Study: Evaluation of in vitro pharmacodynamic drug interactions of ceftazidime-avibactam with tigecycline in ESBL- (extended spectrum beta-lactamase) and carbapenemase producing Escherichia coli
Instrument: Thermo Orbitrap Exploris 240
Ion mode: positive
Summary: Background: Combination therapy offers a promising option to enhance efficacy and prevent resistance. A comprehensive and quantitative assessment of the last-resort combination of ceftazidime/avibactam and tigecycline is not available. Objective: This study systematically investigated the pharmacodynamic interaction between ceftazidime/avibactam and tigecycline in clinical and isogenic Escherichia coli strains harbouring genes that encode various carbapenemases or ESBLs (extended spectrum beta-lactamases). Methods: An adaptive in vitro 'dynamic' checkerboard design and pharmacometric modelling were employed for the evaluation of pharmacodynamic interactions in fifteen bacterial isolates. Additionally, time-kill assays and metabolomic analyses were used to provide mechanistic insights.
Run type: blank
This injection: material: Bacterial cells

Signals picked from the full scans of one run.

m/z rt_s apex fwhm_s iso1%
575.4903 466 9.4e4 19 -
195.1226 466 4.7e4 9 -
181.0970 466 4.4e4 28 -
153.1021 466 3.7e4 26 -
158.0810 466 2.7e4 27 -
245.0952 466 2.0e4 21 -
172.0966 466 1.9e4 24 -
266.8416 466 1.9e4 14 -
338.8422 466 1.8e4 14 -
426.8216 466 1.8e4 9 -
114.0912 466 1.8e4 20 -
247.1110 466 1.7e4 29 -
225.1595 466 1.3e4 22 -
130.0497 467 2.0e5 18 -
142.0861 467 8.2e4 26 -
226.1184 467 4.5e4 26 -
254.1497 467 3.7e4 26 -
155.0813 467 2.8e4 27 -
165.0544 467 2.3e4 28 -
134.0711 467 2.3e4 20 -
156.1017 467 2.2e4 26 -
279.0930 467 1.7e4 22 -
702.4118 467 1.6e4 19 -
758.2198 467 1.3e4 20 -
158.0922 467 1.2e4 20 -
233.1494 468 4.2e4 23 -
90.0912 468 3.4e4 25 -
152.0539 468 3.3e4 25 -
212.1391 468 2.9e4 27 -
105.0697 468 2.7e4 20 -
99.0915 468 2.6e4 25 -
138.0911 468 2.2e4 23 -
192.1017 468 2.0e4 21 -
97.0395 468 1.9e4 25 -
202.1912 468 1.8e4 16 -
328.2228 468 1.5e4 15 -
137.0456 468 1.5e4 22 -
157.1333 468 1.4e4 21 -
168.1017 468 1.4e4 20 -
344.2539 468 1.4e4 22 -
137.0708 468 1.3e4 11 -
540.4464 468 1.3e4 12 -
175.1075 469 5.7e4 23 -
167.1177 469 4.7e4 23 -
537.5347 469 3.4e4 16 -
126.0547 469 2.8e4 26 -
261.1379 469 2.2e4 13 -
73.0759 469 2.1e4 19 -
228.1955 469 1.9e4 14 -
114.8937 469 1.8e4 15 -
685.2025 469 1.7e4 21 -
90.9765 469 1.6e4 13 -
310.1757 469 1.4e4 30 -
600.4669 469 1.3e4 8 -
103.1228 470 1.9e5 18 5
307.1434 470 1.8e5 13 9
171.1490 470 1.2e5 23 -
104.0527 470 6.0e4 28 -
263.1387 470 4.8e4 24 -
264.8442 470 4.4e4 12 -
183.1126 470 4.1e4 25 -
122.0962 470 4.0e4 19 -
129.1384 470 3.9e4 18 -
576.4938 470 3.9e4 19 -
224.1279 470 3.3e4 19 -
129.0657 470 2.9e4 28 -
210.1123 470 2.7e4 20 -
151.0864 470 2.6e4 24 -
228.1421 470 2.5e4 28 -
526.4307 470 2.4e4 20 -
188.1756 470 2.0e4 10 -
684.2016 470 2.0e4 22 -
143.1177 470 1.9e4 20 -
109.0759 470 1.7e4 19 -
153.0657 470 1.6e4 25 -
152.1180 470 1.5e4 22 -
179.1540 470 1.4e4 11 -
182.1650 470 1.4e4 13 -
173.0919 470 1.3e4 24 -
187.1439 470 1.3e4 16 -
235.1187 471 9.0e4 27 -
119.1177 471 8.3e4 18 -
263.0825 471 7.2e4 18 -
197.1283 471 6.9e4 25 -
88.1119 471 6.8e4 19 -
259.1425 471 6.5e4 12 -
217.1544 471 6.1e4 26 -
131.1177 471 5.6e4 26 -
243.2792 471 5.3e4 17 -
87.0996 471 4.5e4 26 -
701.4083 471 3.9e4 19 -
189.0522 471 3.8e4 18 -
146.1650 471 3.6e4 15 -
266.1514 471 3.1e4 19 -
73.0840 471 2.9e4 25 -
75.0996 471 2.9e4 14 -
246.1890 471 2.4e4 25 -
196.1078 471 2.2e4 25 -
344.2275 471 2.0e4 16 -
221.1031 471 1.8e4 28 -
